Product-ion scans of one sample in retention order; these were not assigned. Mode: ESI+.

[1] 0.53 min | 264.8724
100.076,109;103.054,102;120.081,999;121.084,77;131.049,30;149.060,25;166.086,263;167.090,24

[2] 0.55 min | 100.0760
83.040,49;95.080,104;100.075,999

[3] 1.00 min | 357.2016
110.071,222;121.064,332;128.067,207;129.101,213;134.095,318;136.080,248;150.102,377;153.065,201;159.146,244;163.040,266;178.070,999;180.066,203;182.025,260;192.106,344;200.069,215;208.108,207;209.090,272;216.030,226;239.138,256;293.151,205;322.160,367;340.173,346

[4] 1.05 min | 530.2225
110.072,285;118.066,292;120.078,263;146.060,243;159.078,258;188.071,999;189.075,253;197.088,275;201.127,280;240.083,277;242.117,258;252.140,211;254.094,241;272.000,287;287.126,206;300.119,241;305.113,196;328.206,191;341.138,214;345.130,236;364.177,206;368.142,206

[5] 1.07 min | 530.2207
128.070,136;140.145,94;154.118,118;185.076,142;188.070,999;189.076,162;200.100,139;205.095,165;211.105,105;229.096,109;236.088,114;254.118,105;259.981,97;262.124,104;271.078,93;315.111,129;325.186,97;345.126,224;412.167,94;456.134,116;479.193,111;491.105,94

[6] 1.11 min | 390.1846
146.059,187;150.091,176;164.107,329;167.080,190;182.116,159;183.079,136;188.068,165;195.075,136;197.128,163;198.110,160;212.128,257;216.122,322;229.155,152;230.137,999;231.140,158;231.168,108;263.172,111;307.162,266;309.180,549;339.187,126;355.184,214;357.202,157

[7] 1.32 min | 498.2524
109.026,181;113.060,720;115.039,215;126.054,255;131.071,200;141.053,266;141.101,218;142.089,218;152.068,173;159.068,328;170.081,333;188.092,584;199.116,176;202.106,471;203.110,215;220.117,999;230.141,237;233.151,175;244.117,197;261.130,463;331.127,187;394.165,173

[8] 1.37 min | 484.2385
124.079,283;138.096,251;143.118,285;144.082,424;145.047,251;166.043,285;177.053,223;187.113,278;188.090,999;199.147,235;202.110,242;215.139,319;220.118,520;238.128,295;241.105,266;243.052,331;252.096,223;255.137,247;256.124,263;320.113,230;482.148,220;484.245,230

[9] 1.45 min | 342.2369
96.081,228;112.112,87;124.074,120;130.085,135;134.100,104;142.087,179;144.082,86;158.124,83;166.080,78;178.072,999;179.075,87;193.087,81;197.163,84;209.126,82;222.133,102;224.077,292;225.082,82;229.154,146;237.160,200;255.175,126;283.159,118;342.239,451

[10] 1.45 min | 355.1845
110.071,372;120.080,391;125.074,196;127.033,256;136.074,302;144.080,999;145.084,204;149.075,248;155.032,200;155.117,227;163.043,202;181.099,177;204.141,200;213.085,223;221.096,206;228.093,183;238.116,198;247.111,210;281.097,189;291.156,225;336.154,208;353.169,183

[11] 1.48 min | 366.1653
114.055,352;120.079,418;126.057,194;136.076,760;137.084,207;142.049,999;143.055,200;144.080,359;159.074,227;165.057,213;169.104,222;170.082,220;172.006,209;173.102,257;186.094,260;187.050,231;230.081,324;243.110,205;256.095,218;275.137,189;302.160,181;328.107,229

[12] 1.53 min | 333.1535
47.955,437;97.026,467;116.071,353;125.065,456;129.104,509;130.084,627;144.080,391;145.053,395;153.066,627;160.077,513;165.077,444;166.031,695;167.067,376;170.094,448;171.014,399;177.054,999;208.083,403;247.155,733;268.192,741;291.147,555;331.218,767;333.151,653

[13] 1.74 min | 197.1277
97.065,70;105.032,125;106.063,169;109.054,62;115.053,83;120.010,78;128.060,112;134.098,127;135.064,117;141.072,61;150.054,95;152.062,559;153.069,337;154.074,82;155.086,90;165.070,999;166.076,434;167.085,601;168.088,162;178.078,92;181.072,87;183.076,119

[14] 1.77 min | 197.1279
105.032,182;108.045,122;109.078,117;115.052,110;116.949,104;123.076,112;128.063,140;134.097,135;135.084,126;135.100,201;137.007,150;152.063,999;152.104,104;153.032,101;153.068,277;155.085,135;165.069,659;166.073,298;167.085,572;179.053,153;181.062,148;183.078,147

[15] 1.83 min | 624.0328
393.970,37;455.987,26;475.994,23;477.988,53;540.005,135;541.006,22;558.014,44;622.029,999;624.031,27

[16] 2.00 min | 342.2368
96.079,109;112.112,231;124.076,240;136.114,167;142.085,115;144.064,117;155.117,255;158.112,107;165.142,117;168.085,164;177.055,126;178.001,109;195.122,117;200.135,182;209.165,403;210.163,155;211.146,138;212.099,128;237.158,179;255.171,202;283.166,204;342.236,999

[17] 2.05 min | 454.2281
116.069,349;121.067,195;158.094,153;158.987,229;178.086,176;181.090,195;195.073,273;208.109,153;213.121,999;214.131,197;219.964,206;222.108,200;223.073,368;234.081,160;245.111,167;248.050,167;280.118,167;295.161,153;305.169,182;315.043,184;323.217,169;373.174,360

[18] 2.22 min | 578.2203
98.035,165;115.038,217;124.075,183;127.040,372;141.054,239;170.079,171;177.056,587;182.082,191;186.097,181;188.092,209;202.106,761;216.140,176;220.118,999;221.128,184;230.069,271;261.132,597;265.154,223;266.149,168;267.149,200;276.147,289;282.130,252;343.134,170

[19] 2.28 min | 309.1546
129.025,904;138.037,395;145.025,323;146.035,285;146.059,382;150.062,294;151.037,258;158.059,448;158.095,277;162.052,283;177.053,251;181.048,471;188.066,275;225.073,743;226.079,258;231.063,608;244.139,258;260.070,330;264.169,262;271.096,330;272.171,283;275.091,999

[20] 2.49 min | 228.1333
86.011,145;105.071,167;130.066,250;132.079,143;133.081,138;135.083,140;142.084,185;143.073,654;146.058,176;150.976,160;154.065,189;156.077,264;157.090,175;158.095,999;159.095,298;162.078,158;167.067,196;168.080,277;170.061,147;200.001,147;210.149,195;212.038,382

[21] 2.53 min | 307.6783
110.071,999;129.098,475;130.065,788;141.103,475;145.030,424;146.026,382;148.111,365;149.106,309;156.077,835;157.075,823;158.060,913;160.114,304;162.056,375;164.106,394;165.077,313;175.084,372;177.052,818;182.085,301;197.101,301;201.122,536;209.092,377;267.104,345

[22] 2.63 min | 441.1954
110.069,297;114.067,362;116.071,257;123.046,295;126.089,356;129.101,504;136.077,452;142.087,279;151.035,261;164.087,288;177.054,999;186.089,281;186.124,378;212.094,295;216.099,281;224.075,335;249.083,301;255.102,279;270.109,290;287.107,270;324.134,261;441.190,286

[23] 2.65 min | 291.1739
110.070,206;120.081,248;129.103,186;130.123,179;132.083,699;134.076,180;136.076,269;144.080,238;153.064,172;169.106,165;172.110,244;173.118,157;193.073,157;205.108,157;206.072,161;215.116,228;231.117,210;232.126,354;246.148,999;247.149,360;274.145,939;275.145,276

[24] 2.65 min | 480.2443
116.069,910;129.101,486;130.086,422;136.075,593;159.111,373;181.070,443;188.086,391;202.105,941;220.118,883;221.128,590;232.157,406;238.109,388;239.149,999;240.157,425;251.150,697;258.118,440;268.177,996;276.142,489;322.223,409;350.213,385;446.152,409;461.140,391

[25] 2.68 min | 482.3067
116.071,226;120.080,163;127.040,139;127.088,184;129.102,150;164.106,240;166.133,159;170.079,160;202.106,372;215.138,177;226.154,187;239.149,588;247.106,143;251.148,595;252.145,141;268.176,580;339.251,152;367.243,182;385.257,211;480.199,144;480.240,173;482.306,999

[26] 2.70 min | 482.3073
116.070,251;121.064,203;129.102,209;130.088,184;136.078,201;147.112,188;156.074,203;159.065,207;177.053,168;188.091,196;201.091,172;202.108,447;204.103,176;215.138,239;239.147,571;240.155,201;251.150,556;258.077,200;268.177,398;340.221,237;385.254,184;482.305,999

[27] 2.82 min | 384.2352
110.069,225;128.070,234;129.101,257;130.063,205;136.075,231;147.111,249;157.132,239;164.106,175;168.100,191;173.094,300;173.128,999;174.130,226;180.096,172;185.126,193;201.087,377;209.089,197;225.123,213;230.077,172;238.102,181;244.167,787;341.219,676;382.189,176

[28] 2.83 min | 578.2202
97.028,258;111.044,321;113.061,125;124.075,105;127.042,131;128.068,103;129.102,132;130.049,106;136.072,172;141.055,165;143.069,107;144.065,150;159.065,460;160.067,134;170.082,281;188.092,320;202.107,686;220.117,999;243.123,103;261.133,265;262.127,113;480.243,154

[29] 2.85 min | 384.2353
110.068,288;128.067,338;129.102,624;130.086,286;136.076,837;164.071,321;167.073,358;169.096,305;173.128,999;185.127,319;194.091,255;201.086,645;203.122,282;223.061,301;227.137,301;244.165,750;283.083,336;302.127,307;338.196,296;341.220,711;342.221,288;369.110,270

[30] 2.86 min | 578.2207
97.029,300;99.044,284;136.073,261;142.085,213;150.094,239;159.064,758;170.081,227;187.106,293;188.092,287;189.062,196;199.110,213;201.121,193;202.107,445;209.101,218;212.103,224;220.117,999;237.132,193;244.131,221;263.142,230;267.134,205;351.123,196;462.225,205

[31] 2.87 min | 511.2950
129.102,999;136.075,222;142.049,240;143.072,185;171.149,809;175.121,172;183.151,201;185.128,284;187.104,205;199.145,296;213.121,319;217.118,230;231.135,820;242.150,560;243.151,209;254.148,199;310.173,200;311.177,256;341.217,279;344.181,613;438.269,426;440.248,179

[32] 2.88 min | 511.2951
129.103,999;142.050,255;171.148,663;185.127,152;197.128,265;199.142,232;211.107,228;213.123,198;217.119,182;227.102,225;228.133,273;231.133,960;232.140,140;242.149,810;243.153,190;254.147,150;310.173,170;312.154,203;341.218,260;344.180,808;438.269,531;439.276,140

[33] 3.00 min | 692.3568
129.103,670;143.067,361;171.148,336;180.100,299;185.085,324;187.109,287;200.142,314;221.109,272;231.133,373;242.149,999;249.160,307;262.126,440;265.090,282;279.134,317;283.068,270;311.187,289;344.181,586;452.291,410;498.221,277;522.221,346;553.811,284;655.330,618

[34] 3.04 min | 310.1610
119.049,102;147.044,172;159.072,24;164.045,46;175.039,369;176.042,51;179.069,24;184.075,21;185.084,40;186.091,559;187.094,51;198.091,53;200.106,433;201.109,46;207.064,351;208.067,45;228.101,62;236.068,60;251.091,999;252.094,132

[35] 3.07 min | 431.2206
93.069,87;121.102,287;129.101,105;130.086,83;131.086,110;141.106,86;144.101,263;149.096,727;153.073,100;162.095,113;167.106,102;181.067,80;197.127,110;200.140,150;211.090,76;236.128,74;251.127,695;252.132,105;283.102,86;326.150,74;388.151,74;431.220,999

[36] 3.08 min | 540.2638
127.039,90;129.103,100;130.086,94;141.056,196;152.071,186;153.054,554;154.058,101;159.065,153;168.067,78;170.081,267;171.064,77;194.080,175;202.106,94;212.091,999;213.095,181;226.105,203;230.100,410;244.118,726;248.109,83;261.133,421;262.129,502;504.246,112

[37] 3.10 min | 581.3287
129.102,415;142.049,233;144.079,145;159.096,156;185.129,596;187.109,273;211.111,184;213.123,656;227.103,155;230.119,158;231.133,680;242.150,590;262.135,190;265.140,221;284.161,192;310.177,341;312.153,196;312.192,146;344.183,999;381.253,192;409.242,393;438.268,183

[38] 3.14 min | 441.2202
96.047,168;110.073,247;130.066,207;136.072,198;156.080,225;164.106,402;166.085,193;173.089,167;185.071,175;196.130,181;205.092,162;212.127,427;213.086,204;213.125,208;229.153,315;230.137,999;231.141,196;241.123,169;279.170,169;357.181,580;387.184,188;405.200,359

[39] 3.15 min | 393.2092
110.073,25;120.080,29;126.090,20;130.083,22;136.076,22;166.080,17;182.079,16;185.164,17;186.104,19;216.087,308;217.092,45;230.104,39;240.087,114;241.089,24;246.097,32;268.082,19;272.115,47;279.131,16;283.093,22;300.107,166;301.113,28;393.209,999

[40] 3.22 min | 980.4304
147.076,197;159.092,354;260.139,161;270.142,196;288.150,457;291.128,330;361.137,212;420.169,326;456.221,281;489.197,166;490.193,202;507.204,999;543.250,257;654.286,181;690.307,215;693.285,251;759.329,188;777.339,280;794.330,223;795.339,175;816.363,226;980.432,835

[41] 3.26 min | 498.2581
97.029,348;99.046,177;109.029,70;111.045,295;113.060,146;124.077,75;127.041,70;141.055,205;159.066,434;160.070,58;170.082,117;187.107,67;188.093,999;189.097,88;202.108,117;206.103,547;220.119,549;221.123,97;238.129,478;239.130,61;318.156,73;498.259,141

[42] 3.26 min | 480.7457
97.028,168;99.045,188;111.045,128;127.038,176;129.101,374;132.082,211;150.089,134;152.070,141;159.067,272;159.093,255;160.098,698;170.083,223;177.058,139;184.098,358;187.086,286;202.108,559;211.106,144;215.140,999;222.122,143;230.130,267;457.259,126;462.235,144

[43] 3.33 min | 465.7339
110.068,469;112.074,459;120.067,459;120.080,605;122.061,372;133.063,372;143.115,451;156.076,701;164.104,417;166.093,372;171.111,563;180.104,402;181.097,560;187.073,404;215.136,999;217.078,369;221.123,649;229.154,417;230.138,377;249.109,382;254.133,516;269.149,384

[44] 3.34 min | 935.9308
126.054,429;159.090,768;159.111,671;175.117,214;186.074,237;187.105,764;204.085,999;260.138,436;261.137,212;288.155,615;289.133,269;347.201,824;357.160,269;414.193,193;446.267,228;456.221,287;457.226,253;474.237,293;770.352,232;854.386,284;862.902,403;864.428,250

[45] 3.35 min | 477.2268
120.080,32;136.074,25;137.060,89;141.054,35;145.026,45;152.068,21;160.096,76;170.081,37;177.054,135;179.070,25;184.094,24;187.106,29;202.107,70;221.079,809;222.082,121;223.084,30;226.120,29;239.101,26;243.130,27;258.114,24;417.151,34;477.227,999

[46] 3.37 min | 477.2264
114.054,30;120.080,27;137.058,124;138.065,34;146.035,27;147.039,36;151.039,29;161.055,39;163.075,34;164.076,37;164.105,28;173.127,28;177.054,123;201.122,40;221.079,510;222.080,89;230.139,39;231.099,31;259.090,53;301.099,42;417.152,43;477.227,999

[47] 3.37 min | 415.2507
107.048,344;110.068,452;120.077,462;127.048,276;131.085,269;133.086,999;136.075,458;152.103,296;159.088,314;173.128,426;180.098,330;184.133,282;193.134,296;215.137,782;216.120,803;217.125,304;223.104,249;242.037,257;256.135,314;277.126,280;327.186,280;373.136,282

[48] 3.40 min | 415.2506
107.049,325;110.072,323;120.080,335;129.103,403;130.084,327;133.084,999;135.044,327;136.075,535;159.063,329;159.110,347;162.088,321;177.111,492;202.106,319;207.067,323;216.101,311;221.127,311;229.151,447;237.121,317;249.081,331;261.097,321;277.127,315;327.191,321

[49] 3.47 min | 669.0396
129.100,338;136.075,834;142.050,203;185.128,280;211.108,182;213.124,327;231.133,479;235.142,553;242.148,361;263.135,136;310.175,352;312.153,206;312.188,130;341.217,153;344.180,999;345.183,169;409.242,296;438.267,192;581.330,168;581.665,138;650.389,193;655.327,184

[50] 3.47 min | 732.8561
129.065,191;132.080,319;158.091,172;159.091,833;159.112,917;160.116,193;175.119,234;187.085,193;187.105,999;195.106,211;201.124,266;217.080,212;246.156,268;248.160,179;260.137,685;288.150,391;344.181,230;347.202,351;456.219,228;503.290,262;640.309,189;688.375,384

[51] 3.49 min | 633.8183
110.071,259;156.077,63;159.076,269;183.147,79;187.070,370;187.107,999;188.112,117;199.105,63;201.123,64;211.142,75;213.121,57;215.139,59;235.119,92;272.160,65;294.122,62;300.154,317;312.132,64;355.173,96;365.157,90;371.185,73;468.253,60;593.312,55

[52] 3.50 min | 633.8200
110.072,211;129.102,72;159.076,258;160.080,70;173.093,64;187.072,220;187.107,999;187.139,72;188.109,178;197.125,83;211.141,109;215.140,72;231.135,75;235.120,89;267.111,76;272.162,65;284.160,70;288.151,82;300.155,168;312.130,65;356.176,86;371.192,79

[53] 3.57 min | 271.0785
105.070,191;110.072,360;119.048,210;127.047,222;127.095,229;131.045,222;132.058,249;139.124,182;145.017,238;147.044,999;150.065,186;151.054,199;153.069,298;163.076,251;165.108,220;181.066,517;191.071,168;199.075,817;203.124,208;240.163,191;249.132,173;271.079,529

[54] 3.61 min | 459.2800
110.071,239;116.071,173;120.080,257;129.100,162;133.085,999;136.074,229;143.114,124;147.045,131;168.080,132;175.121,129;177.054,156;177.113,238;180.099,138;183.112,150;201.119,249;215.141,231;216.101,155;222.121,138;229.119,167;253.091,143;285.129,143;457.168,136

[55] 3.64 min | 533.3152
116.068,237;120.082,336;129.068,219;129.104,203;130.084,229;133.087,379;136.074,310;156.013,752;166.085,361;173.128,354;177.052,293;180.101,244;189.127,221;191.102,221;201.121,247;214.090,204;215.137,249;216.100,238;229.153,321;285.019,999;305.155,234;307.003,449

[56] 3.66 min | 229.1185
73.002,133;83.004,133;108.042,163;109.063,163;110.059,166;123.043,216;124.081,223;142.082,153;145.030,137;148.078,208;152.048,177;152.077,134;154.018,137;162.113,181;166.086,150;167.070,999;168.073,369;181.084,137;186.094,148;196.100,166;201.113,159;211.120,142

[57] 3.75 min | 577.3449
101.060,102;110.068,75;120.081,144;129.102,90;133.086,999;134.089,159;136.075,101;145.085,193;164.072,91;171.103,82;175.096,91;177.113,369;182.081,72;187.109,102;189.114,151;201.128,111;215.138,90;221.138,91;229.117,74;302.098,83;329.066,89;345.138,118

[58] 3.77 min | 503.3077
100.020,172;120.081,172;131.069,128;132.101,129;133.086,999;134.094,155;136.077,129;159.087,150;159.116,137;171.112,148;173.128,208;177.113,463;180.102,122;197.128,232;203.049,328;215.139,212;242.149,139;243.133,150;251.091,517;254.152,195;272.159,183;325.217,130

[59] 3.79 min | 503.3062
116.070,415;120.080,379;129.103,306;133.087,999;156.078,327;177.112,356;180.101,373;183.100,306;196.077,354;197.127,620;203.052,344;215.139,691;225.123,348;229.155,382;230.137,348;239.144,322;243.078,519;243.134,396;251.091,571;254.150,361;373.168,426;413.177,375

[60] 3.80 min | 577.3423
130.084,356;133.085,999;142.083,346;145.090,343;150.093,343;156.073,351;175.120,351;177.109,427;180.102,404;187.107,348;201.118,447;207.119,376;213.088,552;213.124,356;215.137,402;229.153,745;237.122,386;279.132,366;281.091,435;287.053,730;301.155,420;329.149,376

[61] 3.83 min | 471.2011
123.054,209;133.066,218;136.074,177;161.059,999;169.061,672;170.092,178;177.053,249;180.101,258;183.109,235;191.113,179;197.095,226;209.093,208;213.093,181;215.139,415;217.120,216;229.115,179;229.154,262;289.123,188;311.206,208;339.192,173;425.195,839;426.197,199

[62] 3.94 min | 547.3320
116.069,170;133.085,999;136.075,502;159.091,261;159.112,184;169.062,202;173.093,222;173.126,196;176.069,168;177.112,547;180.103,254;187.108,375;215.138,460;245.116,181;263.139,176;268.116,165;278.093,181;287.054,166;301.151,274;318.130,170;319.131,170;321.116,184

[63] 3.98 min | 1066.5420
592.387,38;610.398,20;1048.531,999;1049.534,632;1050.534,176;1051.542,54;1066.540,149

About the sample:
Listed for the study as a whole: Homo sapiens, Rattus norvegicus
Mass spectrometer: maXis
Preparation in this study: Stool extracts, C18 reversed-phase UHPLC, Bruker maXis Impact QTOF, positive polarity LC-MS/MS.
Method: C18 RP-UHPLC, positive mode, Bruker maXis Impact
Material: stool
Dataset: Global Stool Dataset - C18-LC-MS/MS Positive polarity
